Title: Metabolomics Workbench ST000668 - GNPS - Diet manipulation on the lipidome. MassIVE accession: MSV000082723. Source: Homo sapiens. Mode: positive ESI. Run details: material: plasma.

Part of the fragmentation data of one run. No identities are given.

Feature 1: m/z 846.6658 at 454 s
Peak m/z | INTENSITY (%)
---: | ---:
184.0725 | 20
774.5725 | 4
785.6487 | 7
788.6129 | 52
833.6486 | 18
838.6297 | 100
846.6606 | 21

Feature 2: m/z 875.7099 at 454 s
Peak m/z | INTENSITY (%)
---: | ---:
184.0728 | 11
785.6465 | 5
788.6135 | 100
833.6487 | 11
838.6280 | 62
840.6687 | 4
846.6551 | 29
875.7080 | 83

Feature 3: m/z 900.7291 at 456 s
Peak m/z | INTENSITY (%)
---: | ---:
184.0728 | 13
277.2163 | 6
509.3843 | 6
571.4731 | 9
587.4660 | 13
609.4506 | 5
611.4683 | 13
747.6135 | 6
764.6089 | 8
782.5688 | 19
782.6437 | 23
822.6365 | 100
865.6905 | 79
900.7265 | 36

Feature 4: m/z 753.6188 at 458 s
Peak m/z | INTENSITY (%)
---: | ---:
299.2022 | 3
317.2110 | 6
335.2207 | 4
369.3517 | 100
370.3551 | 7
495.2654 | 4
551.3300 | 6
607.3921 | 8
663.4523 | 15
703.5645 | 7
730.5950 | 10
738.6031 | 34

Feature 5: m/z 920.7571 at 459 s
Peak m/z | INTENSITY (%)
---: | ---:
184.0740 | 14
467.3730 | 7
489.3568 | 7
529.3889 | 12
573.4872 | 10
611.4664 | 6
727.5867 | 7
767.6174 | 20
785.6277 | 15
788.6163 | 47
849.6964 | 7
851.7123 | 22
867.7065 | 26
920.7543 | 100

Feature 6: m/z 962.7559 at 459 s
Peak m/z | INTENSITY (%)
---: | ---:
467.3738 | 4
489.3586 | 4
493.3888 | 4
529.3896 | 7
573.4851 | 6
611.4664 | 5
727.5860 | 4
767.6177 | 12
785.6278 | 8
849.6960 | 5
851.7101 | 19
867.7062 | 16
920.7545 | 42
962.7700 | 100

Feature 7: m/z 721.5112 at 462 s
Peak m/z | INTENSITY (%)
---: | ---:
59.0626 | 6
184.0720 | 2
353.2289 | 3
369.3507 | 4
370.3545 | 4
579.5331 | 1
580.5374 | 12
719.2313 | 1
721.5078 | 100

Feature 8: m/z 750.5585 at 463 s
Peak m/z | INTENSITY (%)
---: | ---:
88.1128 | 7
369.3511 | 8
370.3525 | 2
580.5367 | 8
721.5060 | 72
721.5674 | 41
750.5569 | 100

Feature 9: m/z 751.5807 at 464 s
Peak m/z | INTENSITY (%)
---: | ---:
59.0622 | 6
88.1134 | 23
89.1152 | 3
369.3512 | 40
370.3535 | 22
575.5004 | 4
580.5413 | 15
663.4532 | 4
719.2024 | 3
721.5055 | 100
721.5697 | 77
733.5502 | 4
748.1688 | 5

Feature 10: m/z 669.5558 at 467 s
Peak m/z | INTENSITY (%)
---: | ---:
337.2725 | 14
339.2880 | 18
601.5178 | 100
619.5301 | 7
636.5546 | 19

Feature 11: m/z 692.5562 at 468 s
Peak m/z | INTENSITY (%)
---: | ---:
369.3487 | 7
439.2028 | 6
495.2645 | 32
551.3275 | 31
601.5155 | 13
607.3892 | 39
636.5517 | 3
663.4515 | 100
680.4790 | 9
692.5610 | 10

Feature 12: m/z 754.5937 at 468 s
Peak m/z | INTENSITY (%)
---: | ---:
367.3351 | 9
369.3512 | 100
370.3534 | 6
495.2626 | 9
551.3271 | 11
601.5157 | 6
607.3892 | 16
663.4503 | 53
680.4805 | 5
692.5575 | 9
696.5895 | 9
742.5536 | 21
742.6263 | 32
754.5995 | 65
